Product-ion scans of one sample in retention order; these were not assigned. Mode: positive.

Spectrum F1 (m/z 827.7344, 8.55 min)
(184.0731,2%)
(264.2680,13%)
(265.2711,8%)
(629.6419,12%)
(631.6529,2%)
(646.6433,9%)
(647.6505,40%)
(665.6587,4%)
(809.7026,100%)

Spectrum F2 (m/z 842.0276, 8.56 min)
(184.0724,100%)
(264.2676,3%)
(293.3011,3%)
(660.6611,8%)
(661.6664,41%)
(678.6761,8%)
(679.6757,49%)
(816.6935,3%)
(823.7123,23%)
(837.6702,2%)
(838.6924,3%)
(839.6785,4%)

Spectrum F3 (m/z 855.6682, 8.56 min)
(184.0723,18%)
(504.3412,3%)
(661.6136,4%)
(683.5838,8%)
(713.6357,5%)
(714.6450,71%)
(807.5830,18%)
(808.5828,3%)
(844.6749,100%)
(845.6793,13%)
(846.6811,5%)
(855.6650,97%)

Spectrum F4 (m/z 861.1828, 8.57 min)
(184.0736,55%)
(186.0776,10%)
(311.2524,3%)
(339.2920,14%)
(340.2859,32%)
(341.2912,21%)
(342.2941,4%)
(397.3659,11%)
(398.3670,6%)
(398.3801,11%)
(399.3725,30%)
(571.4726,14%)
(661.6130,15%)
(662.6148,44%)
(662.6481,15%)
(663.6226,97%)
(675.6320,72%)
(676.5969,7%)
(676.6304,25%)
(676.6516,19%)
(680.6296,35%)
(681.6149,10%)
(681.6536,5%)
(717.6646,60%)
(718.6552,20%)
(825.6912,55%)
(844.6235,11%)
(844.6572,39%)
(844.6967,49%)
(845.6703,39%)
(850.6655,67%)
(850.6978,8%)
(851.7148,100%)
(861.1918,32%)

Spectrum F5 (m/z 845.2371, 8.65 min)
(86.0982,2%)
(125.0004,5%)
(184.0737,100%)
(185.0763,10%)
(841.9768,3%)
(842.9767,5%)

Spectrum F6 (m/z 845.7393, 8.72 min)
(124.9999,8%)
(184.0729,100%)
(185.0752,37%)
(581.4341,3%)
(842.9793,20%)

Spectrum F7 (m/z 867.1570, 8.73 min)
(146.9807,14%)
(184.0730,11%)
(467.2454,5%)
(661.6129,19%)
(662.6172,13%)
(683.5912,83%)
(684.5927,46%)
(807.5835,100%)
(808.5836,78%)
(844.6859,8%)
(845.6833,10%)
(846.6840,6%)
(863.9257,5%)
(864.8809,4%)
(867.1570,13%)

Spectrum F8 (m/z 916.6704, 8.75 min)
(184.0735,2%)
(711.6102,1%)
(733.6092,10%)
(821.4620,1%)
(857.6008,12%)
(858.6875,18%)
(916.6733,100%)

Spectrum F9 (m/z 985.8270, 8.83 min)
(184.0749,9%)
(282.2787,74%)
(307.3029,4%)
(310.3100,11%)
(561.5222,6%)
(589.5573,48%)
(700.5222,18%)
(844.6528,3%)
(845.6529,3%)
(845.7048,3%)
(870.6970,77%)
(871.7059,4%)
(872.6963,5%)
(872.7256,2%)
(884.6962,5%)
(884.7197,7%)
(897.7037,7%)
(897.7299,2%)
(898.7018,25%)
(898.7353,13%)
(925.6139,3%)
(925.6830,3%)
(968.8026,100%)
(985.8210,54%)

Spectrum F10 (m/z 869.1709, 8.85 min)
(86.0993,4%)
(124.9980,3%)
(146.9859,5%)
(184.0738,100%)
(185.0749,8%)
(457.2072,5%)
(487.2925,5%)
(502.3434,7%)
(543.3052,9%)
(662.6078,4%)
(663.6198,3%)
(683.5989,12%)
(684.6025,14%)
(685.5955,14%)
(685.6277,18%)
(689.6431,7%)
(706.7538,4%)
(709.6144,4%)
(807.5834,8%)
(808.5609,5%)
(808.6010,15%)
(809.5800,17%)
(809.6135,4%)
(810.5942,7%)
(825.5663,10%)
(833.5986,5%)
(834.6041,14%)
(844.6487,6%)
(844.6812,58%)
(845.6785,54%)
(846.6631,3%)
(858.6787,12%)
(866.6631,58%)
(866.7070,8%)
(867.6589,77%)

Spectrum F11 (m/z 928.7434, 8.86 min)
(184.0733,9%)
(825.5625,5%)
(868.6062,21%)
(870.6902,100%)
(928.7431,20%)

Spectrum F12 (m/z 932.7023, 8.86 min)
(184.0731,13%)
(533.4278,1%)
(603.5244,1%)
(615.5068,1%)
(617.5181,1%)
(631.4904,1%)
(689.6479,2%)
(690.6462,8%)
(830.6472,1%)
(831.6686,9%)
(844.6799,5%)
(845.6770,37%)
(870.6877,1%)
(872.5835,2%)
(872.6185,1%)
(874.7125,6%)
(874.7482,1%)
(879.7509,1%)
(897.7645,3%)
(915.7683,1%)
(932.7072,100%)

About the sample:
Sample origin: Mus musculus
Genotype: db/db
Enos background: +/+
Material: sciatic nerve
Health: diabetic
Data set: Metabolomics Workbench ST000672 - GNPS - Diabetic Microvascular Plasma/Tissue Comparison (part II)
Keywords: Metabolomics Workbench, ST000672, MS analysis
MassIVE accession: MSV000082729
